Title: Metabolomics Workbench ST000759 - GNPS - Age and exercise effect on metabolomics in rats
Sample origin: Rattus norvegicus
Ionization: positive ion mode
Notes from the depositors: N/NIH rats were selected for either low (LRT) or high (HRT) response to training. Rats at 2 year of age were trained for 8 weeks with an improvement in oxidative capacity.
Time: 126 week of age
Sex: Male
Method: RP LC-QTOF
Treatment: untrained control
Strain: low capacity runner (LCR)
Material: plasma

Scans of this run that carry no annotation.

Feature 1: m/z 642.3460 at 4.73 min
512.1949 9
513.1962 10
568.2543 5
569.2580 11
624.3212 5
625.3214 100
642.3487 19

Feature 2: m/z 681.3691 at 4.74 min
223.0520 6
271.2063 7
279.1149 8
335.1777 12
453.1230 12
509.1848 40
565.2477 43
621.3090 100
681.3733 11

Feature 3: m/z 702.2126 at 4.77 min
207.0315 4
223.0634 10
266.9995 10
281.0539 16
297.0838 8
315.0971 4
341.0196 22
355.0706 46
371.1013 50
429.0901 34
445.1226 34
519.1330 2
642.2935 2
643.2905 13
644.2974 44
651.1403 5
667.1738 12
702.2155 100

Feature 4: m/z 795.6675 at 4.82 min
175.1325 9
233.1740 6
483.3519 100
778.6385 39
795.6660 69

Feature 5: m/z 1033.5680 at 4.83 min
309.2784 10
413.2642 52
643.2902 69
1027.6770 4
1028.0010 4
1033.5669 100

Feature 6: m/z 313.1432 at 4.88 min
91.0557 97
149.0239 100
205.0815 8
205.0942 26
296.2018 5

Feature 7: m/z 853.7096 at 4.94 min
175.1328 8
233.1748 7
291.2170 4
541.3948 100
836.6837 32
853.7084 82

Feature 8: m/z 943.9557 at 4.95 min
133.0855 4
177.1128 2
265.1646 2
309.2782 29
310.2837 8
327.2021 2
463.2659 2
503.3037 2
507.2849 2
564.3625 2
932.2740 2
932.6027 6
932.9519 2
937.9498 5
938.2787 14
938.6196 5
941.2562 2
943.9545 100

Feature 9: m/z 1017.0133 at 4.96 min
133.0859 2
177.1104 2
221.1443 2
283.1718 1
309.2772 26
310.2864 4
327.2046 1
371.2282 2
397.2435 1
415.2502 1
441.3510 1
459.2834 1
815.5435 1
1005.6684 1
1011.3284 14
1011.6681 3
1016.9998 100

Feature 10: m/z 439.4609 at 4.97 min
88.1135 100
102.1275 5
149.0258 9
240.1525 7
279.1602 8
352.3569 20
379.2505 11
381.2069 5
439.4584 65

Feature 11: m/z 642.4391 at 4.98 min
105.0706 9
119.0865 4
385.2928 11
449.4214 4
505.3471 9
519.3290 6
625.3195 9
625.4089 100
625.4607 6
642.4414 81

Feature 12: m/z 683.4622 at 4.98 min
59.0641 5
273.2092 1
293.2201 1
354.3858 2
494.4023 5
545.2738 4
563.3055 4
567.2506 7
610.2796 4
622.3240 2
623.3106 32
623.4196 2
666.2964 4
679.4454 2
683.4628 100

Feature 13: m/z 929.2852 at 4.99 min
133.0873 4
177.1064 2
309.2781 38
310.2784 8
464.2483 2
503.3008 3
917.9391 3
923.2713 13
923.6058 23
923.9247 2
923.9481 2
926.2920 2
929.2792 100

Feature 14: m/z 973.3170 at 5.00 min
133.0852 2
177.1096 2
221.1354 1
265.1582 1
309.2791 26
310.2838 9
311.2776 2
419.2262 1
432.2930 2
463.2635 1
961.9498 2
961.9750 2
967.3067 3
967.6392 16
967.9638 6
973.3062 100

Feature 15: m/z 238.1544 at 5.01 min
84.0821 23
88.1145 36
98.9758 9
99.9816 5
107.0852 2
109.0410 5
112.0515 16
113.0319 14
127.0804 4
137.0339 7
137.0710 8
151.0726 2
151.0847 2
179.0833 9
196.1111 14
196.1449 19
221.1464 31
238.1530 100

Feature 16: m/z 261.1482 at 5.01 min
88.1175 20
98.9770 100
99.9785 47
100.0388 15
138.9974 17
139.0157 34
140.0067 51
140.9639 77
141.0354 30
141.0458 69
201.1002 10
218.1019 11
226.1445 44

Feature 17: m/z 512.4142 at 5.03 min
125.0598 4
133.0858 7
177.1174 5
327.2015 33
373.3449 6
375.3276 15
379.3575 4
381.3385 4
389.3454 3
391.3610 13
407.3533 26
417.3348 12
421.3662 6
435.3479 38
449.3560 11
452.3322 3
495.3763 16
512.4108 100

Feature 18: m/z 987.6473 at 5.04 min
133.0866 4
177.1141 4
309.2779 33
310.2834 10
311.2985 4
327.1965 3
653.5028 3
925.4777 9
926.0621 3
927.4609 9
927.4995 5
957.1033 3
976.6458 5
981.6324 10
981.9781 17
982.3196 16
984.4911 3
987.6518 100

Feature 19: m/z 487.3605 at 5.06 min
147.0207 10
165.0286 4
229.0027 5
305.0300 5
361.0955 10
417.1593 100
487.3674 28

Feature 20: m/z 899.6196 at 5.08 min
100.1142 2
133.0842 1
177.1113 1
221.1375 1
283.1643 1
287.1517 1
309.2785 10
310.2804 2
441.3562 2
459.2733 1
795.5078 1
812.5688 1
839.5029 1
888.2343 1
893.9241 6
894.2558 1
894.2793 1
899.6133 100

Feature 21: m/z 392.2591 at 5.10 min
149.0230 100
150.0260 52
167.0333 13
168.0372 6
280.1626 7

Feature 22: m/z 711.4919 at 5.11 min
59.0629 98
88.1138 32
89.1150 27
413.2643 100

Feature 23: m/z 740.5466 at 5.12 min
88.1132 10
184.0737 4
350.3427 15
413.2671 1
740.5391 100

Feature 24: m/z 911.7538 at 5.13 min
175.1315 7
233.1736 6
291.2177 6
599.4363 100
894.7226 32
911.7522 99

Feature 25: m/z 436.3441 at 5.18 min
71.0866 3
149.0224 74
167.0328 10
279.1618 13
391.2841 69
419.3106 5
436.3403 100

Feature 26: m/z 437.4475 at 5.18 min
88.1134 35
149.0218 58
150.0265 27
167.0330 13
168.0367 9
256.9673 4
262.1546 11
279.1637 13
280.1614 9
350.3477 18
379.3010 7
391.2874 9
392.2887 100
420.3265 8
437.4485 27

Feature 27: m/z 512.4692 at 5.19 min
71.0883 1
85.0301 3
88.1101 1
89.0607 3
133.0857 6
177.1152 3
221.1340 1
283.1773 2
309.1939 1
327.2027 17
453.3936 2
495.3597 1
495.3878 7
510.8400 2
512.4640 100

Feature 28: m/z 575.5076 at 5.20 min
59.0631 15
95.0896 26
123.1145 15
185.1361 18
285.2471 11
471.2349 100
515.2117 60
522.4494 23

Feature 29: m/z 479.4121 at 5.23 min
88.1132 100
89.1161 22

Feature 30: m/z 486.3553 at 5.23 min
88.1136 21
426.3344 1
451.4146 5
469.3786 5
486.3607 100
